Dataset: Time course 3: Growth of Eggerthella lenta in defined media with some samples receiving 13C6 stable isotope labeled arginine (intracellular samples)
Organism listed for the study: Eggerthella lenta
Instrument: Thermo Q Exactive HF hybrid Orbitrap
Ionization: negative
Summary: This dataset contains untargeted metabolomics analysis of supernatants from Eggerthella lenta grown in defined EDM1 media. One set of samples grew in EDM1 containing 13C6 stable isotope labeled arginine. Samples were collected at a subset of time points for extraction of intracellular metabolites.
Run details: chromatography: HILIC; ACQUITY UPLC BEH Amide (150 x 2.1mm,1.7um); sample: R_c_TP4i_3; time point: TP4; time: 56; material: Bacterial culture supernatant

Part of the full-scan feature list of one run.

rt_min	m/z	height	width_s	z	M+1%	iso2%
4.08	212.0200	2.0e4	11	-	-	-
4.08	112.9810	2.0e4	20	-	-	-
4.08	190.8815	1.9e4	18	-	-	-
4.08	187.8127	1.8e4	17	-	-	-
4.08	112.9820	1.8e4	8	-	-	-
4.08	240.8555	1.7e4	37	-	-	-
4.08	231.8704	1.5e4	52	-	-	-
4.08	142.9821	1.5e4	11	-	-	-
4.08	226.9787	1.3e4	12	-	-	-
4.08	185.8960	1.2e4	75	-	-	-
4.10	265.8774	9.2e4	66	-	-	-
4.10	299.9193	8.1e4	59	1	14	-
4.10	233.9304	6.4e4	66	-	-	-
4.10	267.8481	3.3e4	68	-	-	-
4.10	157.0119	2.9e4	24	-	-	-
4.10	145.0507	2.7e4	43	-	-	-
4.10	205.9395	1.6e4	33	-	-	-
4.10	125.8732	1.4e4	35	-	-	-
4.10	89.0096	1.4e4	18	-	-	-
4.10	333.8388	1.4e4	12	-	-	-
4.10	146.9070	1.3e4	15	-	-	-
4.10	190.9179	1.3e4	14	-	-	-
4.10	231.8655	1.3e4	58	-	-	-
4.10	292.8702	1.2e4	37	-	-	-
4.10	305.2159	1.2e4	12	-	-	-
4.10	225.9642	1.1e4	8	-	-	-
4.12	113.0082	4.6e4	5	-	-	-
4.12	291.2003	1.8e4	14	-	-	-
4.12	202.9981	1.7e4	18	-	-	-
4.12	146.9708	1.5e4	20	-	-	-
4.13	197.9633	5.8e4	26	-	-	-
4.13	165.0192	1.6e4	28	-	-	-
4.13	231.9958	1.4e4	28	-	-	-
4.16	164.0929	2.1e4	8	-	-	-
4.17	159.0664	1.1e4	25	-	-	-
4.18	100.9610	2.9e4	16	-	-	-
4.18	277.1845	2.4e4	14	-	-	-
4.21	231.8106	1.3e5	8	-	-	-
4.21	145.0619	4.3e4	5	-	-	-
4.21	235.8056	3.8e4	7	-	-	-
4.21	78.9189	3.7e4	9	-	-	-
4.21	222.7650	1.5e4	7	-	-	-
4.21	101.9809	1.3e4	35	-	-	-
4.21	216.8847	1.1e4	8	-	-	-
4.22	233.8084	1.5e5	8	-	-	-
4.22	254.0156	1.3e5	14	-	-	-
4.22	178.8154	1.2e5	10	-	-	-
4.22	176.8174	8.2e4	9	-	-	-
4.22	258.8296	8.1e4	8	-	-	-
4.22	260.8276	7.1e4	8	-	-	-
4.22	329.1908	6.0e4	21	1	17	-
4.22	180.8130	5.1e4	10	-	-	-
4.22	80.9169	4.3e4	9	-	-	-
4.22	206.7892	3.4e4	9	-	-	-
4.22	102.0561	3.2e4	6	-	-	-
4.22	226.9966	2.7e4	12	-	-	-
4.22	204.7916	2.3e4	10	-	-	-
4.22	208.7866	2.1e4	9	-	-	-
4.22	146.9414	1.6e4	11	-	-	-
4.22	228.9938	1.5e4	13	-	-	-
4.22	89.0258	1.3e4	5	-	-	-
4.26	305.0128	3.9e4	13	-	-	-
4.26	255.0190	1.3e4	8	-	-	-
4.26	190.9381	1.3e4	5	-	-	-
4.26	173.0092	1.2e4	14	-	-	-
4.27	91.0074	2.3e4	6	-	-	-
4.27	268.9352	1.5e4	49	-	-	-
4.27	146.9074	1.3e4	8	-	-	-
4.27	236.0050	1.1e4	11	-	-	-
4.29	61.9796	5.0e4	7	-	-	-
4.29	214.8249	2.4e4	19	-	-	-
4.29	190.8819	2.2e4	8	-	-	-
4.29	212.0202	1.8e4	6	-	-	-
4.29	112.9804	1.6e4	5	-	-	-
4.29	296.8922	1.1e4	26	-	-	-
4.30	112.9882	3.1e4	7	-	-	-
4.33	130.0509	9.5e4	8	-	-	-
4.36	447.1346	5.2e4	6	1	30	-
4.36	165.0226	3.3e4	20	-	-	-
4.36	190.9385	1.5e4	10	-	-	-
4.36	157.8719	1.2e4	38	-	-	-
4.36	164.0354	1.2e4	46	-	-	-
4.36	187.8510	1.2e4	7	-	-	-
4.36	294.1796	1.1e4	78	-	-	-
4.38	294.8967	2.0e4	47	-	-	-
4.38	187.8117	1.4e4	7	-	-	-
4.40	61.9791	4.5e4	13	-	-	-
4.40	68.0142	3.8e4	244	-	-	-
4.40	214.0815	1.2e4	8	-	-	-
4.43	61.9976	4.4e4	4	-	-	-
4.43	214.9404	2.4e4	4	-	-	-
4.43	190.9791	2.1e4	4	-	-	-
4.43	187.9105	1.6e4	4	-	-	-
4.45	140.9861	4.6e4	4	-	-	-
4.45	214.8923	1.6e4	4	-	-	-
4.45	200.0389	1.1e4	7	-	-	-
4.47	191.9285	3.2e4	64	-	-	-
4.47	236.9298	3.1e4	57	-	-	-
4.47	194.0824	1.7e4	76	-	-	-
4.47	100.9049	1.3e4	10	-	-	-
